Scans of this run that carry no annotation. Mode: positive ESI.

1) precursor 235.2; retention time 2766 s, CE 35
data <- data.frame(productMz = c(85.9, 87.0),
  height = c(100, 7))

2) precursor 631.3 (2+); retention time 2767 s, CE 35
data <- data.frame(productMz = c(386.9, 467.9, 468.9, 476.9, 549.8, 550.0, 599.1, 613.2, 614.9, 777.0),
  height = c(33, 69, 60, 48, 100, 96, 68, 43, 31, 42))

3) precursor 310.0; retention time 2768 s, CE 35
data <- data.frame(productMz = c(201.9, 203.9, 244.0, 245.0, 246.0, 246.9, 267.8, 281.0, 281.9, 282.9),
  height = c(13, 26, 28, 26, 67, 16, 62, 10, 100, 13))

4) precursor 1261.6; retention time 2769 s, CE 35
data <- data.frame(productMz = c(597.0, 615.0, 755.0, 772.9, 773.2, 790.9, 952.8, 953.1, 1098.8, 1115.0),
  height = c(70, 86, 71, 77, 53, 100, 96, 100, 39, 56))

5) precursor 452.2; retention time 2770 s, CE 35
data <- data.frame(productMz = c(273.0, 274.0, 381.0, 398.9, 407.1, 416.8, 433.2, 433.9, 434.2, 434.9),
  height = c(100, 4, 1, 5, 1, 4, 2, 1, 2, 12))

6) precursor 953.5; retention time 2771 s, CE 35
data <- data.frame(productMz = c(435.2, 453.2, 579.1, 597.0, 611.2, 615.0, 615.2, 755.0, 773.0, 791.0),
  height = c(28, 31, 11, 18, 12, 31, 30, 20, 32, 100))

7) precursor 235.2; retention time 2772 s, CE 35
data <- data.frame(productMz = c(85.9, 86.9, 193.8, 194.8),
  height = c(100, 6, 1, 2))

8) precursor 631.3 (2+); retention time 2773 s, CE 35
data <- data.frame(productMz = c(386.9, 467.8, 468.5, 468.8, 476.9, 549.9, 557.9, 615.0, 777.1, 953.0),
  height = c(18, 23, 10, 18, 100, 59, 60, 9, 12, 24))

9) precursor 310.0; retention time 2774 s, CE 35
data <- data.frame(productMz = c(176.9, 201.9, 203.9, 244.0, 245.0, 246.0, 246.9, 267.8, 280.9, 281.9),
  height = c(14, 17, 28, 34, 25, 96, 23, 76, 22, 100))

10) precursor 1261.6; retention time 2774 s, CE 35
data <- data.frame(productMz = c(453.2, 597.0, 614.8, 615.1, 755.1, 772.9, 790.9, 791.2, 953.0, 1115.0),
  height = c(18, 42, 34, 39, 51, 38, 47, 50, 77, 100))

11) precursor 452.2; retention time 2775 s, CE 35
data <- data.frame(productMz = c(273.0, 274.0, 398.6, 398.9, 407.2, 416.9, 433.0, 433.9, 434.9, 436.0),
  height = c(100, 9, 3, 5, 4, 4, 2, 2, 11, 2))

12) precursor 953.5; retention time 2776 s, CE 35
data <- data.frame(productMz = c(435.2, 453.2, 579.1, 596.9, 597.1, 611.1, 615.0, 755.1, 773.1, 790.9),
  height = c(33, 46, 17, 46, 48, 13, 41, 48, 33, 100))

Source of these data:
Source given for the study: Lotus japonicus
Acquired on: LTQ-FT (Thermo Fisher Scientific)
Sample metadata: organism: Lotus japonicus; ecotype: B-129; tissue: stem
Title: Metabolic profiling of flavonoids in Lotus japonicus
